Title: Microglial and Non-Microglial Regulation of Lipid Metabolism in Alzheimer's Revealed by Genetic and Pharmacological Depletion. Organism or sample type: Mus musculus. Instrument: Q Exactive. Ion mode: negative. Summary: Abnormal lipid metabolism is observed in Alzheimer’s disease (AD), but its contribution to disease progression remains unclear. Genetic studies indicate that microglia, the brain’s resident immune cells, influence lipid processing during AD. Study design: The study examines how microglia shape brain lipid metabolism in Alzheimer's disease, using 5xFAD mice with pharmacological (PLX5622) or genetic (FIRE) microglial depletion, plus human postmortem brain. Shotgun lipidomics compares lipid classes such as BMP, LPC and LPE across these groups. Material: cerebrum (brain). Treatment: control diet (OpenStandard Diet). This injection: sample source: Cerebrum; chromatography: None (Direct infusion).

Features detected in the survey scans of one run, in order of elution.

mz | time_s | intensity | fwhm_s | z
746.947 | 221 | 2.2e4 | 7 | -
845.896 | 221 | 2.1e4 | 7 | -
659.449 | 221 | 2.1e4 | 12 | -
862.393 | 221 | 1.9e4 | 4 | -
984.823 | 221 | 1.9e4 | 18 | -
601.320 | 221 | 1.7e4 | 5 | -
927.883 | 221 | 2.2e4 | 2 | -
766.928 | 221 | 2.1e4 | 6 | -
556.947 | 221 | 1.9e4 | 18 | -
677.908 | 221 | 1.9e4 | 4 | -
577.954 | 221 | 1.8e4 | 8 | -
802.513 | 222 | 2.4e4 | 15 | -
552.973 | 222 | 2.2e4 | 18 | -
652.966 | 222 | 2.1e4 | 13 | -
736.948 | 222 | 2.0e4 | 25 | -
833.550 | 222 | 2.8e4 | 14 | -
920.940 | 222 | 2.1e4 | 5 | -
819.946 | 222 | 2.1e4 | 11 | -
796.985 | 222 | 2.0e4 | 14 | -
558.944 | 222 | 1.9e4 | 4 | -
910.550 | 222 | 1.8e4 | 7 | -
622.955 | 222 | 1.5e4 | 5 | -
967.417 | 223 | 2.4e4 | 16 | -
552.455 | 223 | 1.9e4 | 31 | -
785.438 | 223 | 2.5e4 | 7 | -
729.404 | 223 | 2.1e4 | 12 | -
905.619 | 223 | 2.1e4 | 9 | -
949.914 | 223 | 2.1e4 | 8 | -
694.356 | 223 | 1.9e4 | 24 | -
765.307 | 223 | 1.9e4 | 17 | -
792.429 | 225 | 2.7e4 | 5 | -
761.491 | 225 | 2.3e4 | 10 | -
978.885 | 225 | 2.0e4 | 10 | -
946.973 | 225 | 1.8e4 | 7 | -
806.545 | 225 | 1.8e4 | 7 | -
687.962 | 226 | 2.0e4 | 6 | -
579.415 | 226 | 1.7e4 | 2 | -
751.939 | 226 | 2.9e4 | 6 | -
904.926 | 226 | 2.3e4 | 13 | -
860.635 | 226 | 2.1e4 | 25 | -
